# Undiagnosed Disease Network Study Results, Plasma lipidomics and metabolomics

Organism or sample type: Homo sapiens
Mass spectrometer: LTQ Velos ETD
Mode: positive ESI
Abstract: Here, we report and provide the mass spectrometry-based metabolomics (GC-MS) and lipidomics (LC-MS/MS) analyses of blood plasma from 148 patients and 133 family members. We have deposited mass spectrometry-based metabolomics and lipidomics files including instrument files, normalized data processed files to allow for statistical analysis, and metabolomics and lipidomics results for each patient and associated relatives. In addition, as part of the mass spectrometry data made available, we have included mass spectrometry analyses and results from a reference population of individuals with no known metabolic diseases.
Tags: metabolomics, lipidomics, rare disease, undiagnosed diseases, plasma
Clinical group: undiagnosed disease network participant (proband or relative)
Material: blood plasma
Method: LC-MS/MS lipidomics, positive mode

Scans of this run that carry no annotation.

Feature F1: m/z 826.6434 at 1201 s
184.0735 = 100
146.9824 = 16
643.5239 = 14
185.0780 = 9
104.1068 = 8
468.9942 = 6
409.9086 = 5
621.4630 = 5
647.4790 = 5
433.1425 = 5
399.1863 = 5
536.9294 = 5
344.7765 = 5
397.7316 = 5
319.1839 = 4
96.9360 = 4

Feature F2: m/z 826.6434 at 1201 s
767.4510 = 100
768.5345 = 50
797.0418 = 31
603.5696 = 23
766.3206 = 22
808.5515 = 19
794.5721 = 18
490.3107 = 18
741.4825 = 18
763.4565 = 17
464.4224 = 12
792.4206 = 11
781.6026 = 10
463.3133 = 9
807.7792 = 9
462.4030 = 9
643.4950 = 8
183.9150 = 7

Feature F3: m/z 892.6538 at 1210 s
834.5747 = 100
833.4904 = 70
490.3250 = 43
611.4683 = 15
832.6042 = 10
491.4095 = 7
874.8543 = 6

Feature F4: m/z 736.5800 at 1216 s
184.0737 = 100
185.0773 = 25
186.0780 = 10

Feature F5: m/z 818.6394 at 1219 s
760.5662 = 100
759.4857 = 60
184.0105 = 37
758.5366 = 12
689.7993 = 9
786.4692 = 8
690.5128 = 8
675.7172 = 6
677.5278 = 6
478.3788 = 6
676.7775 = 5
506.3712 = 5
800.4631 = 4
504.3412 = 4
788.5034 = 4
505.2467 = 4
479.3922 = 4

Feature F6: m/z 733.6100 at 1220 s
184.0736 = 100
185.0772 = 25
186.0779 = 11

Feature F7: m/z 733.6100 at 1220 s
184.0409 = 100
185.0336 = 32
715.5469 = 20
186.0516 = 9

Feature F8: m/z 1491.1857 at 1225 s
943.6320 = 100
760.5652 = 90
731.5885 = 57
774.5991 = 10
943.0081 = 8

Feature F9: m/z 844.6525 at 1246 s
184.0736 = 100
506.3632 = 20
343.1961 = 15
526.3320 = 14
527.3305 = 13
552.3360 = 9
502.3337 = 8
507.3596 = 8
528.3179 = 7
822.1794 = 6
466.3257 = 6
373.9517 = 6
452.7313 = 6
782.7272 = 5
428.4130 = 5
204.1940 = 5
163.0149 = 5
664.4839 = 5

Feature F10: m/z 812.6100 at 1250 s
184.0189 = 100
185.0082 = 16
752.5056 = 10

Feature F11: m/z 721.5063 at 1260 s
663.5035 = 100
580.4489 = 53
703.6516 = 50
704.6219 = 47
184.0431 = 46
597.7196 = 41
431.8257 = 25
684.2961 = 20
345.1986 = 18
477.9505 = 18
668.2480 = 17
676.8351 = 16
280.3425 = 16
689.5086 = 16
605.4594 = 15
596.5450 = 14
604.6440 = 14
636.7118 = 13

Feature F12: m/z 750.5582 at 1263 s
551.3298 = 100
146.9820 = 86
607.3924 = 71
495.2669 = 56
626.5215 = 34
604.5395 = 23
184.0736 = 20
663.4548 = 18
625.5173 = 16
603.5368 = 11
387.2895 = 8
185.0771 = 5

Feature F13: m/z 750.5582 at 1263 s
663.4000 = 100
625.5320 = 54
626.5194 = 46
607.3688 = 10
364.2632 = 5

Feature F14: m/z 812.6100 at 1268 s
183.9666 = 100
752.4402 = 15
184.9273 = 11

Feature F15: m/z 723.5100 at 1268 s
599.4767 = 100
664.5054 = 82
705.4308 = 69
706.4583 = 57
625.4467 = 47
704.8224 = 24
598.5435 = 24
663.5009 = 24
665.5169 = 7
603.5667 = 7
608.5040 = 6
335.2467 = 5
688.8732 = 5
580.4682 = 5
660.9539 = 5
662.7600 = 5
618.5522 = 5
309.1907 = 4

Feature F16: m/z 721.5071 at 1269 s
184.0735 = 100
185.0774 = 24
319.1947 = 18
506.3608 = 11
186.0780 = 11

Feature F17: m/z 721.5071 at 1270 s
183.9950 = 100
506.3459 = 54
597.5199 = 37
185.0769 = 25
596.5724 = 25
663.1947 = 17
579.3929 = 15
507.3010 = 14
186.0630 = 13
502.3162 = 11
703.6700 = 11
661.0887 = 11
655.3000 = 10
656.5753 = 9
379.2852 = 9
264.1951 = 7
575.6511 = 7
283.2161 = 7

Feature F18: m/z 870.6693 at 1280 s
184.0736 = 100

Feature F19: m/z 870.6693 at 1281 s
812.5356 = 100
811.5484 = 20
810.6655 = 7
852.7139 = 7
183.9507 = 4

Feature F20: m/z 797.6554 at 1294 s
184.0123 = 100
755.4728 = 26
656.5580 = 11
780.5992 = 11
738.4678 = 9
184.9588 = 9
779.6789 = 8
739.4493 = 6
506.3228 = 5
655.6689 = 5
657.5940 = 5
528.2998 = 4

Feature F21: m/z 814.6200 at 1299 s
183.9517 = 100
184.9544 = 17

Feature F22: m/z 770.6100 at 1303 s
183.9675 = 100
629.4547 = 88
710.4382 = 26
711.4341 = 9
502.2420 = 8

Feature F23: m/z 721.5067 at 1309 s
183.9622 = 100
184.9890 = 8
703.5920 = 6
597.5240 = 6

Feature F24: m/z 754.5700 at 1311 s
393.2632 = 100
392.2712 = 68
394.2477 = 53
362.2549 = 28
736.5198 = 26
363.2429 = 18
361.2352 = 17
735.5599 = 7

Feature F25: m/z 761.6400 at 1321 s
184.0208 = 100
185.0326 = 26
743.6171 = 15
186.0383 = 8

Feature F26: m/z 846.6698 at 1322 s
788.5764 = 100
787.5265 = 33
814.6438 = 10
183.9554 = 10
786.5365 = 8
828.7584 = 7
816.7057 = 6
815.9938 = 5

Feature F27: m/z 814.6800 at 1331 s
184.0281 = 100
184.9916 = 21
795.6287 = 17
186.0267 = 8

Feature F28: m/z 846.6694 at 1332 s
184.0733 = 100
146.9819 = 14
787.5579 = 12
641.5832 = 10
650.5784 = 8
481.5185 = 7
812.8467 = 7
476.6735 = 7
116.9705 = 7
551.7023 = 7
461.8549 = 7
697.0285 = 7
529.5922 = 7
817.6766 = 6
497.2334 = 6
653.0037 = 6
175.1105 = 6
118.9837 = 6

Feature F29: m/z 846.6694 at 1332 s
788.6264 = 100
787.6072 = 47
816.4098 = 20
817.1819 = 10
837.1453 = 8
807.6019 = 5
808.6726 = 5
833.5972 = 4
828.5500 = 4
705.0001 = 4

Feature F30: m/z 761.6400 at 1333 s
184.0736 = 100
185.0774 = 20
186.0781 = 7

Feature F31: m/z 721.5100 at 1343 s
412.3037 = 100
184.0735 = 75
412.8058 = 34
403.2990 = 18
339.2891 = 15
337.2743 = 14
319.1949 = 12
425.3129 = 10
185.0772 = 7
403.8002 = 5
528.3132 = 5
320.1989 = 5
321.2104 = 5

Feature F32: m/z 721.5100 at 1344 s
412.2117 = 100
658.4346 = 46
183.9915 = 45
703.5854 = 44
412.8351 = 37
339.2733 = 33
691.9669 = 32
657.4381 = 31
337.2112 = 28
663.6744 = 25
319.2552 = 19
661.5948 = 18
692.5732 = 18
425.2260 = 14
597.5570 = 13
702.6109 = 10
580.5076 = 8
375.1930 = 7

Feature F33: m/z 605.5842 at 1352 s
570.4426 = 100
588.4045 = 98
299.1670 = 88
346.2515 = 80
300.1779 = 5
569.5142 = 5

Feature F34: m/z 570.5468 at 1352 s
272.2715 = 100
225.1534 = 52
299.2564 = 38
254.2526 = 28
328.3243 = 18
135.0169 = 11
271.2815 = 10
496.4668 = 8
123.0355 = 6
149.0429 = 6
137.0285 = 6
207.1690 = 4
121.0132 = 4
253.2696 = 4

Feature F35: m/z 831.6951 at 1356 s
183.9941 = 100
813.6345 = 14
802.2791 = 8
801.4199 = 5

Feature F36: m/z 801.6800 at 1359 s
184.0238 = 100
185.0109 = 21
782.5919 = 19
783.6612 = 12

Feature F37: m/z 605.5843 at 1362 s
588.4897 = 100
570.4955 = 96
299.1773 = 87
346.2817 = 74
587.5731 = 30
586.6276 = 11
569.5530 = 8
264.2132 = 7
300.2270 = 5
345.3488 = 5
545.1620 = 4
265.2822 = 4

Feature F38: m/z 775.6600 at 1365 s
183.9823 = 100
184.9672 = 23
757.5712 = 15
651.5898 = 14
650.5133 = 13
756.6990 = 7
185.9680 = 7

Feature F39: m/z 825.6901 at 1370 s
184.0059 = 100
807.6898 = 22
766.5491 = 18
796.3118 = 14
795.4365 = 13
765.5886 = 12

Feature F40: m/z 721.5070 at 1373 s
184.0737 = 100
185.0778 = 9
146.9823 = 6

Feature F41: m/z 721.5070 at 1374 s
703.5268 = 100
183.9961 = 43
704.5139 = 36
702.5816 = 33
597.4572 = 32
661.5589 = 32
663.6170 = 31
686.5565 = 13
660.8625 = 11
633.4998 = 11
675.6838 = 11
596.7280 = 11
689.4377 = 8
606.5353 = 8
607.5889 = 7
443.3939 = 7
253.0836 = 7
690.4776 = 7

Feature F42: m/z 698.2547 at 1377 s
221.0850 = 100
281.0516 = 46
225.0435 = 43
149.0453 = 35
207.0329 = 33
295.1036 = 32
147.0661 = 23
239.0954 = 21
299.0623 = 19
369.1228 = 13
355.0708 = 9

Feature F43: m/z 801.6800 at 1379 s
184.0051 = 100
185.0215 = 19
782.6429 = 14
783.6520 = 14
186.0771 = 5

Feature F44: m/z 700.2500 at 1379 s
221.0846 = 100
225.0432 = 46
149.0450 = 44
281.0512 = 39
207.0326 = 34
223.0811 = 33
147.0657 = 30
222.0849 = 28
283.0486 = 22
239.0952 = 21
295.1031 = 20
299.0619 = 15
282.0515 = 15
227.0393 = 13
226.0432 = 12
297.1007 = 11
209.0286 = 11
301.0588 = 10

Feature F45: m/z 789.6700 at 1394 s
183.9966 = 100
184.9889 = 19
770.6015 = 15
771.5905 = 11

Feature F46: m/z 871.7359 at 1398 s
813.5925 = 100
812.5788 = 79
853.7627 = 61
688.5386 = 32
854.6873 = 26
811.6036 = 23
825.6447 = 21
835.7332 = 17
852.7847 = 15
795.4607 = 13
839.8590 = 13
862.2701 = 12
784.3219 = 10
840.9722 = 10
836.7995 = 9
841.7130 = 8
827.5827 = 8
826.6529 = 7

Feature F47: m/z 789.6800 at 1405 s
184.0231 = 100
185.0138 = 23
771.6298 = 15
770.6478 = 8
186.0618 = 6

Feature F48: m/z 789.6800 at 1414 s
184.0423 = 100
185.0159 = 17
771.6693 = 13
770.7231 = 9

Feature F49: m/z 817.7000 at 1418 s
183.9911 = 100
185.0002 = 25
799.6096 = 20
186.0029 = 10
800.5358 = 7
757.7021 = 4

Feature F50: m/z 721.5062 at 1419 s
703.6479 = 100
702.6842 = 52
661.2081 = 41
704.6178 = 26
663.6075 = 24
597.4261 = 23
662.3754 = 14
675.4780 = 14
184.0734 = 13
404.2348 = 12
686.6618 = 11
640.4941 = 10
685.7028 = 10
643.6554 = 9
642.7419 = 8
465.4457 = 8
633.7194 = 8
647.5766 = 8

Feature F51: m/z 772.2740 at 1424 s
221.0847 = 100
281.0513 = 41
225.0433 = 38
149.0451 = 31
207.0327 = 29
295.1033 = 24
147.0659 = 20
239.0952 = 19
299.0621 = 17
355.0705 = 10
369.1224 = 9
184.0736 = 7

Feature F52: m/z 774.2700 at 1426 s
221.0847 = 100
184.0736 = 79
225.0433 = 41
149.0451 = 41
281.0514 = 30
207.0328 = 27
147.0658 = 27
222.0852 = 26
223.0813 = 25
239.0949 = 20
295.1031 = 18
198.0893 = 16
299.0622 = 15
283.0485 = 13
282.0518 = 11
226.0435 = 10
227.0398 = 9
297.1017 = 8

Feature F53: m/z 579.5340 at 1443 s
579.5408 = 100
239.2241 = 54
267.2209 = 46
249.2421 = 11
123.0286 = 11
137.0610 = 9
151.0893 = 7
221.1461 = 7
165.0923 = 6
561.4832 = 4
125.1354 = 3
297.2806 = 3
179.1850 = 3
519.3779 = 3
325.3275 = 2
323.2317 = 2
193.1233 = 2

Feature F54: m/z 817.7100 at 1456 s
183.9859 = 100
799.6633 = 25
184.9723 = 24
185.9597 = 7

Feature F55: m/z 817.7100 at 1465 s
184.0176 = 100
799.6526 = 28
185.0284 = 27
186.0229 = 8
817.6982 = 4

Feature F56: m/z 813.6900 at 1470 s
183.9767 = 100
795.6714 = 29
796.6514 = 5
794.7993 = 5

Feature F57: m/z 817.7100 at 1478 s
184.0266 = 100
799.7216 = 26
185.0611 = 20
186.0649 = 6

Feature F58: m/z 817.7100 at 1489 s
183.9975 = 100
799.6357 = 27
184.9528 = 15
800.7714 = 5
185.9614 = 5
798.7645 = 5
757.5308 = 5

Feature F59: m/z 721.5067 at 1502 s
703.6717 = 100
702.7390 = 55
704.6425 = 22
660.9180 = 16
662.7924 = 14
633.3876 = 12
594.2538 = 11
685.5195 = 10
686.6561 = 9
661.5863 = 8
597.4905 = 8
454.2922 = 7
675.6353 = 7
647.3130 = 5
634.5175 = 5
580.3449 = 5
665.4649 = 4
536.3208 = 4

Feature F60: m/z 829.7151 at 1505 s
183.9845 = 100
811.6362 = 37
829.7036 = 24

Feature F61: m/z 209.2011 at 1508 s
190.9854 = 100
148.9204 = 83
182.2243 = 57
166.9644 = 36
139.0718 = 30
135.1336 = 11
176.9453 = 11
166.1953 = 10
167.8599 = 9
151.1207 = 8
153.1149 = 7
181.0948 = 6
83.0560 = 4
192.0693 = 4

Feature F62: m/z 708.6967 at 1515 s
690.7684 = 100
691.5427 = 68
650.5709 = 57
632.6151 = 34
689.9650 = 32
649.4598 = 22
673.6332 = 17
672.7920 = 15
621.3387 = 10
663.4280 = 10
648.6566 = 10
341.1868 = 9
430.2652 = 9
635.3889 = 9
581.2159 = 9
453.3516 = 8
411.3301 = 8
647.8953 = 8

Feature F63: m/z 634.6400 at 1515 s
265.2719 = 100
264.2685 = 76
266.2739 = 30
283.2827 = 23
634.6346 = 20
282.2794 = 16
616.6345 = 16
253.2721 = 14
252.2691 = 10
284.2843 = 6
368.3890 = 6
369.3926 = 5

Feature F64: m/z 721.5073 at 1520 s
703.7259 = 100
702.6753 = 58
397.2137 = 18
661.5714 = 18
704.6268 = 17
660.8244 = 16
663.5528 = 12
685.5582 = 11
633.4061 = 10
662.6246 = 10
689.4871 = 9
675.6523 = 8
597.4484 = 8
454.4274 = 7
686.8596 = 6
455.3663 = 5
605.4641 = 5
595.3734 = 5

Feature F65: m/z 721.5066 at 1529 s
703.6688 = 100
702.5464 = 42
661.5025 = 22
663.4838 = 17
704.5522 = 16
595.2610 = 12
662.7291 = 11
685.5775 = 9
597.4689 = 9
397.1565 = 8
660.5016 = 8
634.3404 = 6
633.1635 = 5
647.2697 = 5
686.6221 = 5
658.1027 = 5
643.5593 = 5
533.2668 = 4

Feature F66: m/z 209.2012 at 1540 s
190.9608 = 100
148.9911 = 67
182.1087 = 60
166.8930 = 48
100.0472 = 28
139.0784 = 24
152.9723 = 17
192.0871 = 10
177.0731 = 8
152.0075 = 7
135.1199 = 6
151.1749 = 6
163.0892 = 5
121.0398 = 5
167.9475 = 5
110.1514 = 5
113.0301 = 4

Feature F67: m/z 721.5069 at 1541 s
703.6317 = 100
702.6637 = 44
661.4778 = 27
704.6018 = 24
663.6148 = 22
660.6534 = 20
595.3479 = 13
685.6500 = 13
633.4670 = 11
597.6218 = 10
675.6968 = 10
636.2161 = 9
397.3574 = 8
469.1600 = 8
591.2108 = 8
561.4823 = 7
662.6688 = 6
647.5656 = 5

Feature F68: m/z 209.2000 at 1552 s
191.0609 = 100
148.9398 = 81
182.2054 = 59
166.8473 = 50
139.1267 = 37
153.0981 = 9
167.9792 = 9
163.1195 = 7
177.0944 = 5
137.0298 = 4
181.1947 = 4
125.0521 = 4

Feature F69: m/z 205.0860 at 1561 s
148.9683 = 100
163.9447 = 35
135.0808 = 19
177.1601 = 19
104.0265 = 14
186.8425 = 13
163.0644 = 10
105.0410 = 9
121.1165 = 8
148.0039 = 6
145.0587 = 5
109.0801 = 4

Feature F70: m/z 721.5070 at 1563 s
703.6575 = 100
702.6318 = 50
661.5953 = 32
595.2833 = 31
704.5504 = 31
660.7888 = 15
662.7803 = 14
663.5961 = 13
647.2910 = 10
633.3505 = 10
685.7249 = 10
591.2278 = 10
643.5626 = 9
397.3215 = 9
675.5424 = 8
469.2127 = 7
634.6857 = 7
597.5098 = 6

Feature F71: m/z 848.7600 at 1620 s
831.6778 = 100
550.4311 = 83
575.4377 = 78
551.4320 = 77
549.4323 = 68
574.4507 = 63
577.4397 = 58
576.4537 = 53
603.4723 = 50
548.4264 = 39
602.4515 = 37
573.4207 = 18
813.6561 = 16
547.4568 = 14
830.7696 = 13
601.5259 = 11

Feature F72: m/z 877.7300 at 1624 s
877.7192 = 100
597.4801 = 71
621.5103 = 44
623.4962 = 19
595.5200 = 16
575.5413 = 9
598.3911 = 6
599.4901 = 4
622.4836 = 3

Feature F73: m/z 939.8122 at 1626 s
939.8049 = 100
921.7983 = 43
920.8462 = 23
879.6967 = 17
922.6833 = 17
575.4384 = 10
903.8600 = 7
881.9218 = 5
880.8072 = 5
599.3104 = 5
893.8478 = 5
669.5139 = 4
878.1055 = 4
907.7766 = 4
603.5532 = 4
896.7092 = 3
576.5407 = 3
852.5950 = 3

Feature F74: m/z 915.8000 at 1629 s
897.7813 = 100
896.7740 = 37
898.8186 = 37
855.7736 = 22
828.7935 = 20
633.4490 = 20
883.7200 = 18
611.3764 = 16
647.3427 = 14
635.3339 = 12
855.0244 = 12
827.2264 = 11
645.5109 = 11
841.7893 = 10
857.5653 = 9
879.7189 = 9
585.2385 = 9
880.6823 = 8
